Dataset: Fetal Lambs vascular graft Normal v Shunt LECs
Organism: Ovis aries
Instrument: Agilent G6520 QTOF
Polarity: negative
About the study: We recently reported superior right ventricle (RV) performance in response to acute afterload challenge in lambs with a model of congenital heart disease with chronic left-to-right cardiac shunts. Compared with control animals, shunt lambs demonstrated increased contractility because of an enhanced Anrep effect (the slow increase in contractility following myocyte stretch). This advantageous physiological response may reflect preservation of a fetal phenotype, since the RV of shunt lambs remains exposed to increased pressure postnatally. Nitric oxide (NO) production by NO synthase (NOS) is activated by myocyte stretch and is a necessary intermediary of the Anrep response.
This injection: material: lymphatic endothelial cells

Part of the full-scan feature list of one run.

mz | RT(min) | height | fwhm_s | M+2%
968.301 | 9.38 | 8.5e3 | 200 | -
765.444 | 9.38 | 6.3e3 | 200 | -
882.361 | 9.38 | 6.0e3 | 200 | -
1032.247 | 9.38 | 5.4e3 | 200 | -
446.670 | 9.39 | 1.7e4 | 200 | -
616.552 | 9.39 | 1.0e4 | 200 | -
270.798 | 9.41 | 5.3e4 | 200 | -
500.634 | 9.41 | 2.4e4 | 200 | -
796.419 | 9.41 | 2.3e4 | 200 | -
620.546 | 9.41 | 1.6e4 | 200 | -
854.378 | 9.41 | 9.4e3 | 200 | -
910.344 | 9.41 | 8.1e3 | 200 | -
1086.219 | 9.41 | 7.4e3 | 199 | 103
823.405 | 9.41 | 6.3e3 | 200 | -
825.400 | 9.41 | 5.5e3 | 200 | -
737.463 | 9.41 | 5.2e3 | 200 | -
764.445 | 9.41 | 5.2e3 | 200 | -
266.804 | 9.43 | 5.0e4 | 200 | -
444.673 | 9.43 | 2.5e4 | 200 | -
442.676 | 9.43 | 2.2e4 | 200 | -
440.679 | 9.43 | 8.9e3 | 200 | -
1146.170 | 9.43 | 7.3e3 | 200 | -
793.437 | 9.43 | 6.3e3 | 200 | -
94.925 | 9.44 | 2.9e4 | 201 | -
558.593 | 9.44 | 2.2e4 | 200 | -
680.501 | 9.44 | 1.0e4 | 200 | -
738.460 | 9.44 | 9.3e3 | 200 | -
384.717 | 9.44 | 9.2e3 | 200 | -
790.431 | 9.44 | 8.2e3 | 200 | -
914.334 | 9.44 | 6.2e3 | 200 | -
999.279 | 9.44 | 5.1e3 | 200 | -
1029.253 | 9.44 | 5.0e3 | 67 | -
824.401 | 9.46 | 6.2e3 | 200 | -
210.842 | 9.48 | 1.4e4 | 201 | -
506.625 | 9.48 | 1.1e4 | 200 | -
622.542 | 9.48 | 1.0e4 | 200 | -
504.628 | 9.49 | 2.2e4 | 200 | -
326.759 | 9.49 | 2.2e4 | 200 | -
618.549 | 9.49 | 1.7e4 | 200 | -
678.505 | 9.49 | 1.5e4 | 200 | -
448.667 | 9.49 | 6.9e3 | 200 | -
268.801 | 9.51 | 8.4e4 | 200 | -
92.928 | 9.51 | 4.6e4 | 201 | -
560.590 | 9.51 | 3.2e4 | 200 | -
562.587 | 9.51 | 2.7e4 | 200 | -
324.762 | 9.51 | 1.1e4 | 200 | -
208.845 | 9.51 | 1.1e4 | 200 | -
852.382 | 9.51 | 9.9e3 | 200 | -
1028.255 | 9.51 | 9.5e3 | 200 | -
1030.250 | 9.51 | 8.9e3 | 200 | -
556.596 | 9.51 | 7.3e3 | 200 | -
1144.181 | 9.51 | 6.8e3 | 199 | -
795.426 | 9.51 | 6.4e3 | 200 | -
850.387 | 9.51 | 5.5e3 | 68 | -
498.638 | 9.53 | 8.0e3 | 200 | -
212.839 | 9.54 | 7.2e3 | 200 | -
1026.261 | 9.54 | 6.7e3 | 200 | -
911.341 | 9.54 | 5.6e3 | 200 | -
564.584 | 9.58 | 1.5e4 | 200 | -
330.753 | 9.59 | 7.5e3 | 200 | -
884.357 | 9.59 | 4.9e3 | 200 | -
388.712 | 9.74 | 5.4e3 | 200 | -
154.881 | 9.86 | 7.3e3 | 235 | -
154.062 | 9.94 | 2.1e4 | 26 | -
195.811 | 9.98 | 1.6e4 | 60 | -
855.978 | 10.01 | 7.2e3 | 166 | -
955.973 | 10.03 | 2.3e5 | 165 | 32
160.842 | 10.03 | 8.9e3 | 62 | -
162.839 | 10.03 | 8.0e3 | 63 | -
199.805 | 10.08 | 8.7e3 | 62 | -
187.042 | 10.13 | 3.2e4 | 8 | -
197.808 | 10.13 | 1.9e4 | 61 | -
276.062 | 10.14 | 6.7e3 | 7 | -
218.103 | 10.16 | 6.2e4 | 8 | -
1033.988 | 10.16 | 1.0e4 | 84 | -
146.983 | 10.18 | 6.1e4 | 7 | 33
1010.028 | 10.18 | 3.5e4 | 10 | 5
361.867 | 10.18 | 5.7e3 | 5 | -
322.855 | 10.18 | 5.0e3 | 8 | -
185.994 | 10.19 | 5.5e4 | 10 | -
187.991 | 10.19 | 1.9e4 | 10 | -
125.873 | 10.19 | 7.9e3 | 41 | -
298.007 | 10.19 | 4.9e3 | 4 | -
966.002 | 10.21 | 2.1e5 | 11 | 4
201.038 | 10.21 | 8.0e4 | 5 | -
89.025 | 10.21 | 1.5e4 | 8 | -
207.976 | 10.21 | 6.5e3 | 8 | -
330.116 | 10.21 | 5.6e3 | 5 | -
240.049 | 10.23 | 8.4e4 | 6 | -
157.011 | 10.23 | 2.1e4 | 7 | -
171.027 | 10.24 | 2.2e4 | 17 | -
237.091 | 10.24 | 6.8e3 | 12 | -
218.004 | 10.24 | 6.4e3 | 9 | -
196.023 | 10.26 | 3.9e4 | 11 | -
300.007 | 10.26 | 5.6e3 | 12 | -
128.035 | 10.28 | 3.8e5 | 15 | 1
279.060 | 10.28 | 5.5e4 | 10 | -
150.017 | 10.28 | 2.0e4 | 13 | -
361.059 | 10.28 | 5.3e3 | 8 | -
210.038 | 10.29 | 9.4e4 | 12 | 2
442.032 | 10.29 | 1.0e4 | 12 | -
360.027 | 10.29 | 8.5e3 | 13 | -
443.061 | 10.29 | 6.0e3 | 9 | -
118.969 | 10.29 | 5.1e3 | 27 | -
374.042 | 10.31 | 1.8e4 | 13 | -
232.020 | 10.31 | 1.3e4 | 12 | -
116.972 | 10.31 | 1.3e4 | 29 | -
314.023 | 10.31 | 1.2e4 | 11 | -
524.032 | 10.31 | 7.1e3 | 13 | -
606.028 | 10.31 | 5.4e3 | 13 | -
456.045 | 10.33 | 1.8e4 | 11 | -
538.046 | 10.33 | 1.1e4 | 12 | -
620.047 | 10.33 | 7.2e3 | 13 | -
396.026 | 10.33 | 6.8e3 | 12 | -
478.029 | 10.33 | 5.5e3 | 12 | -
292.040 | 10.34 | 1.2e4 | 12 | -
358.996 | 10.49 | 8.2e3 | 29 | -
705.991 | 10.49 | 8.0e3 | 33 | -
387.026 | 10.53 | 5.8e4 | 23 | -
255.233 | 10.53 | 6.1e3 | 31 | -
478.975 | 10.54 | 8.4e3 | 23 | -
710.968 | 10.54 | 5.0e3 | 23 | -
141.017 | 10.58 | 2.8e5 | 25 | -
469.029 | 10.58 | 3.9e4 | 23 | -
551.031 | 10.58 | 2.6e4 | 22 | -
455.013 | 10.58 | 2.5e4 | 23 | -
633.034 | 10.58 | 1.6e4 | 22 | -
619.018 | 10.58 | 1.4e4 | 22 | -
509.017 | 10.58 | 1.1e4 | 22 | -
388.030 | 10.58 | 7.4e3 | 23 | -
175.043 | 10.58 | 6.2e3 | 26 | -
820.999 | 10.58 | 5.8e3 | 23 | -
127.001 | 10.59 | 6.7e4 | 28 | -
537.016 | 10.59 | 2.0e4 | 22 | -
246.981 | 10.59 | 1.1e4 | 23 | -
701.020 | 10.59 | 9.8e3 | 21 | -
715.035 | 10.59 | 9.3e3 | 22 | -
440.999 | 10.59 | 8.6e3 | 27 | -
223.020 | 10.61 | 2.9e4 | 24 | -
273.127 | 10.61 | 9.2e3 | 29 | -
112.985 | 10.61 | 7.2e3 | 22 | -
413.002 | 10.61 | 7.2e3 | 22 | -
880.021 | 10.61 | 6.4e3 | 27 | -
888.985 | 10.61 | 5.4e3 | 21 | -
600.969 | 10.61 | 5.2e3 | 21 | -
59.014 | 10.63 | 5.7e4 | 26 | -
373.010 | 10.63 | 3.2e4 | 23 | -
291.007 | 10.63 | 2.1e4 | 24 | -
328.984 | 10.63 | 1.4e4 | 22 | -
142.020 | 10.63 | 1.4e4 | 25 | -
724.982 | 10.63 | 9.3e3 | 21 | -
523.001 | 10.63 | 9.0e3 | 23 | -
642.980 | 10.63 | 8.9e3 | 23 | -
738.998 | 10.63 | 7.8e3 | 22 | -
305.022 | 10.64 | 4.6e4 | 24 | -
427.016 | 10.64 | 1.3e4 | 22 | -
492.990 | 10.64 | 1.3e4 | 22 | -
396.971 | 10.64 | 1.1e4 | 21 | -
656.996 | 10.64 | 1.0e4 | 21 | -
605.003 | 10.64 | 7.1e3 | 22 | -
696.981 | 10.64 | 6.0e3 | 21 | -
410.987 | 10.66 | 1.8e4 | 22 | -
574.993 | 10.66 | 1.3e4 | 22 | -
687.003 | 10.66 | 6.1e3 | 21 | -
263.016 | 10.66 | 5.4e3 | 22 | -
682.971 | 10.66 | 5.0e3 | 22 | -
980.020 | 10.68 | 3.9e5 | 27 | 4
330.999 | 10.68 | 7.7e3 | 26 | -
314.969 | 10.68 | 7.4e3 | 21 | -
614.983 | 10.68 | 6.5e3 | 22 | -
495.003 | 10.68 | 6.1e3 | 22 | -
171.073 | 10.76 | 5.8e3 | 6 | -
209.058 | 10.78 | 1.1e4 | 5 | -
387.026 | 10.86 | 5.3e4 | 34 | -
305.023 | 10.86 | 4.3e4 | 35 | -
551.032 | 10.86 | 2.3e4 | 24 | -
537.016 | 10.86 | 1.7e4 | 32 | -
142.020 | 10.86 | 1.4e4 | 43 | -
492.990 | 10.86 | 1.3e4 | 49 | -
440.999 | 10.86 | 7.7e3 | 35 | -
523.002 | 10.86 | 7.6e3 | 34 | -
715.036 | 10.86 | 7.3e3 | 21 | -
614.982 | 10.86 | 7.1e3 | 42 | -
605.003 | 10.86 | 5.6e3 | 34 | -
821.000 | 10.86 | 5.6e3 | 25 | -
633.035 | 10.88 | 1.2e4 | 21 | -
358.996 | 10.88 | 7.5e3 | 37 | -
696.982 | 10.88 | 5.5e3 | 38 | -
427.017 | 10.89 | 1.4e4 | 41 | -
656.997 | 10.89 | 9.5e3 | 35 | -
170.833 | 10.89 | 7.0e3 | 88 | -
291.007 | 10.91 | 2.0e4 | 36 | -
345.015 | 10.93 | 1.9e4 | 54 | -
560.978 | 10.93 | 9.9e3 | 41 | -
682.972 | 10.93 | 5.9e3 | 41 | -
642.981 | 10.94 | 8.6e3 | 37 | -
738.999 | 10.94 | 7.8e3 | 31 | -
495.004 | 10.94 | 6.3e3 | 40 | -
263.016 | 10.94 | 6.1e3 | 89 | -
410.987 | 10.96 | 1.9e4 | 92 | -
172.830 | 10.98 | 5.4e3 | 97 | -
957.971 | 10.99 | 9.1e3 | 53 | -
413.002 | 11.16 | 7.6e3 | 45 | -
666.943 | 11.24 | 5.3e3 | 38 | -
330.999 | 11.28 | 9.2e3 | 61 | -
600.970 | 11.28 | 6.2e3 | 47 | -
546.964 | 11.34 | 5.4e3 | 43 | -
175.043 | 11.38 | 8.6e3 | 41 | -
396.971 | 11.44 | 1.3e4 | 84 | -
518.966 | 11.49 | 6.7e3 | 88 | -
584.937 | 11.49 | 5.5e3 | 82 | -
532.980 | 11.51 | 7.0e3 | 96 | -
112.986 | 11.53 | 9.4e3 | 92 | -
502.934 | 11.54 | 5.9e3 | 62 | -
420.932 | 11.56 | 6.5e3 | 68 | -
436.963 | 11.56 | 6.4e3 | 78 | -
450.978 | 11.58 | 8.1e3 | 102 | -
354.960 | 11.58 | 6.5e3 | 65 | -
516.949 | 11.58 | 6.5e3 | 63 | -
314.968 | 11.59 | 1.3e4 | 100 | -
474.937 | 11.59 | 5.0e3 | 67 | -
272.958 | 11.61 | 5.9e3 | 69 | -
966.001 | 11.63 | 1.1e5 | 167 | -
246.981 | 11.63 | 2.6e4 | 161 | -
328.984 | 11.64 | 2.4e4 | 133 | -
368.975 | 11.71 | 1.1e4 | 70 | -
824.725 | 11.73 | 6.5e3 | 49 | -
232.965 | 11.74 | 1.1e4 | 83 | -
930.692 | 11.74 | 5.0e3 | 48 | -
434.947 | 11.76 | 7.6e3 | 130 | -
338.929 | 11.76 | 6.0e3 | 66 | -
256.923 | 11.76 | 5.1e3 | 140 | -
968.003 | 11.83 | 4.9e3 | 241 | -
151.026 | 11.86 | 7.4e4 | 17 | -
173.104 | 11.89 | 1.2e4 | 31 | -
167.021 | 12.36 | 2.7e4 | 21 | -
132.030 | 12.48 | 7.6e3 | 13 | -
236.015 | 12.56 | 7.8e3 | 23 | -
250.030 | 12.58 | 2.1e4 | 23 | -
570.971 | 12.58 | 7.5e3 | 12 | 17
355.994 | 12.58 | 6.9e3 | 25 | -
399.036 | 12.58 | 6.7e3 | 10 | -
146.046 | 12.59 | 1.2e5 | 19 | 1
128.035 | 12.59 | 1.8e4 | 20 | -
359.044 | 12.59 | 1.5e4 | 10 | -
313.984 | 12.59 | 9.3e3 | 22 | -
419.948 | 12.59 | 8.5e3 | 24 | -
337.062 | 12.59 | 7.4e3 | 10 | -
465.007 | 12.59 | 7.1e3 | 12 | -
290.023 | 12.59 | 6.7e3 | 23 | -
315.081 | 12.59 | 6.6e3 | 11 | -
168.027 | 12.61 | 7.5e4 | 21 | 1
379.955 | 12.61 | 1.2e4 | 21 | -
676.936 | 12.61 | 6.8e3 | 12 | -
504.999 | 12.61 | 5.7e3 | 12 | -
610.964 | 12.61 | 5.7e3 | 13 | -
273.991 | 12.63 | 2.0e4 | 21 | -
485.919 | 12.63 | 1.2e4 | 21 | -
208.020 | 12.63 | 1.0e4 | 20 | -
697.849 | 12.63 | 6.0e3 | 24 | -
591.885 | 12.64 | 8.6e3 | 22 | -
525.912 | 12.64 | 6.4e3 | 24 | -
909.777 | 12.68 | 8.5e3 | 28 | 10
182.043 | 12.74 | 1.3e4 | 14 | -
160.061 | 12.76 | 9.9e3 | 25 | -
131.082 | 12.86 | 2.4e4 | 29 | -
255.233 | 12.86 | 5.7e3 | 748 | -
213.085 | 13.06 | 7.7e3 | 39 | -
267.093 | 13.08 | 6.0e3 | 34 | -
145.098 | 13.09 | 1.1e5 | 37 | -
313.185 | 13.09 | 1.2e4 | 25 | -
185.090 | 13.09 | 1.1e4 | 37 | -
397.014 | 13.09 | 7.1e3 | 38 | -
227.101 | 13.11 | 1.2e4 | 34 | -
502.980 | 13.11 | 7.8e3 | 39 | -
608.946 | 13.11 | 6.3e3 | 39 | -
462.990 | 13.14 | 8.3e3 | 38 | -
291.054 | 13.14 | 7.1e3 | 36 | -
357.026 | 13.16 | 9.3e3 | 35 | -
167.080 | 13.18 | 1.2e4 | 41 | -
568.954 | 13.18 | 8.4e3 | 38 | -
652.787 | 13.19 | 5.5e3 | 63 | -
864.716 | 13.31 | 5.6e3 | 68 | -
758.752 | 13.33 | 6.9e3 | 60 | -
176.984 | 13.41 | 6.4e3 | 161 | -
352.944 | 13.43 | 9.6e3 | 137 | -
718.759 | 13.44 | 1.6e4 | 67 | -
416.895 | 13.44 | 5.7e3 | 66 | -
738.756 | 13.46 | 5.3e3 | 40 | -
270.942 | 13.48 | 1.4e4 | 74 | -
286.973 | 13.48 | 1.2e4 | 138 | -
1036.651 | 13.48 | 9.8e3 | 58 | -
181.009 | 13.48 | 6.0e3 | 182 | -
376.906 | 13.49 | 7.0e3 | 79 | -
771.742 | 13.51 | 5.0e3 | 37 | -
824.723 | 13.53 | 3.2e4 | 71 | -
392.936 | 13.53 | 5.7e3 | 67 | -
970.680 | 13.54 | 8.1e3 | 64 | 8
685.773 | 13.54 | 6.9e3 | 35 | -
310.934 | 13.56 | 8.1e3 | 73 | -
612.795 | 13.58 | 2.9e4 | 77 | -
347.885 | 13.58 | 1.3e4 | 58 | -
665.778 | 13.58 | 8.1e3 | 38 | -
632.792 | 13.58 | 6.6e3 | 45 | -
204.970 | 13.59 | 1.1e4 | 149 | -
367.881 | 13.61 | 8.8e3 | 54 | -
559.813 | 13.61 | 6.8e3 | 45 | -
930.687 | 13.63 | 2.3e4 | 65 | -
579.810 | 13.63 | 6.9e3 | 39 | -
546.823 | 13.64 | 9.3e3 | 92 | -
506.831 | 13.69 | 2.2e4 | 88 | -
221.019 | 13.69 | 5.0e3 | 27 | -
400.867 | 13.74 | 6.5e4 | 72 | -
440.859 | 13.76 | 2.0e4 | 79 | -
188.939 | 13.78 | 7.8e4 | 116 | -
228.931 | 13.81 | 2.2e4 | 93 | -
334.895 | 13.83 | 3.3e4 | 84 | 3
294.903 | 13.84 | 5.3e4 | 88 | -
122.967 | 14.31 | 1.9e4 | 101 | -
140.011 | 14.73 | 9.2e3 | 12 | -
248.972 | 14.84 | 5.7e3 | 107 | -
306.076 | 14.93 | 8.6e3 | 19 | 8
416.840 | 15.04 | 7.3e3 | 79 | -
350.869 | 15.13 | 6.2e3 | 82 | 18
526.165 | 15.16 | 1.5e4 | 11 | 12
310.877 | 15.18 | 1.1e4 | 76 | -
295.042 | 15.18 | 5.1e3 | 15 | -
375.030 | 15.23 | 2.0e4 | 18 | -
353.048 | 15.24 | 1.5e5 | 18 | 7
391.004 | 15.26 | 1.2e4 | 19 | 16
244.905 | 15.34 | 5.6e3 | 71 | -
307.111 | 15.43 | 8.2e4 | 10 | 6
229.135 | 15.43 | 2.0e4 | 10 | -
373.082 | 15.43 | 1.3e4 | 11 | -
351.011 | 15.43 | 9.2e3 | 10 | -
351.070 | 15.43 | 5.3e3 | 10 | -
329.030 | 15.44 | 1.3e4 | 11 | -
329.088 | 15.44 | 7.4e3 | 12 | -
389.056 | 15.44 | 5.0e3 | 10 | -
432.816 | 15.54 | 5.1e3 | 57 | -
204.913 | 15.56 | 2.4e4 | 64 | -
161.045 | 15.56 | 1.0e4 | 9 | -
326.851 | 15.56 | 7.0e3 | 47 | -
117.019 | 15.68 | 2.3e4 | 11 | -
139.001 | 15.68 | 1.2e4 | 11 | -
133.014 | 15.69 | 3.0e4 | 9 | -
115.004 | 15.69 | 9.1e3 | 9 | -
300.048 | 15.71 | 5.0e3 | 11 | -
220.887 | 15.76 | 9.4e3 | 39 | -
138.941 | 15.76 | 7.5e3 | 63 | -
644.029 | 15.78 | 5.2e3 | 9 | 16
606.072 | 15.79 | 2.2e4 | 10 | 7
628.054 | 15.79 | 1.1e4 | 9 | 6
240.880 | 15.88 | 1.1e4 | 27 | -
224.906 | 15.88 | 8.4e3 | 20 | -
221.021 | 15.91 | 6.0e3 | 122 | -
121.029 | 15.98 | 2.1e4 | 14 | -
165.019 | 15.98 | 1.4e4 | 13 | -
260.873 | 15.99 | 1.3e4 | 27 | -
418.781 | 15.99 | 6.2e3 | 26 | -
158.934 | 15.99 | 5.7e3 | 33 | -
118.942 | 16.01 | 4.6e4 | 56 | -
276.847 | 16.01 | 1.5e4 | 46 | -
216.981 | 16.03 | 1.6e4 | 11 | -
137.024 | 16.03 | 5.2e3 | 10 | -
396.799 | 16.06 | 5.8e3 | 35 | -
238.891 | 16.09 | 5.2e3 | 41 | -
434.753 | 16.11 | 6.0e3 | 34 | -
252.909 | 16.11 | 5.7e3 | 9 | -
358.840 | 16.14 | 5.4e3 | 37 | -
494.762 | 16.18 | 5.0e3 | 39 | -
252.906 | 16.21 | 5.4e3 | 32 | -
456.806 | 16.21 | 5.4e3 | 41 | -
592.716 | 16.24 | 5.2e3 | 9 | -
374.814 | 16.26 | 8.8e3 | 51 | -
510.736 | 16.29 | 5.6e3 | 43 | -
336.858 | 16.31 | 8.6e3 | 46 | -
592.726 | 16.31 | 5.2e3 | 29 | -
216.910 | 16.36 | 6.6e4 | 46 | -
218.907 | 16.39 | 7.4e3 | 46 | -
472.781 | 16.41 | 1.1e4 | 42 | -
254.875 | 16.44 | 5.5e3 | 32 | -
265.042 | 16.49 | 1.0e4 | 17 | -
363.009 | 16.53 | 5.7e3 | 16 | -
96.961 | 16.54 | 1.3e4 | 43 | -
292.821 | 16.56 | 9.5e3 | 52 | -
390.788 | 16.56 | 6.9e3 | 42 | -
174.933 | 16.58 | 1.0e4 | 44 | -
608.701 | 16.58 | 8.4e3 | 35 | -
194.927 | 16.61 | 8.2e3 | 33 | -
136.914 | 16.61 | 5.1e3 | 48 | -
232.883 | 16.63 | 4.2e4 | 33 | -
490.750 | 16.63 | 5.3e3 | 35 | -
234.881 | 16.64 | 8.2e3 | 33 | -
488.754 | 16.66 | 1.5e4 | 31 | -
352.832 | 16.66 | 1.3e4 | 35 | -
624.676 | 16.66 | 8.4e3 | 26 | 47
368.806 | 16.66 | 7.4e3 | 23 | -
134.916 | 16.71 | 3.8e4 | 52 | -
504.728 | 16.71 | 6.9e3 | 22 | -
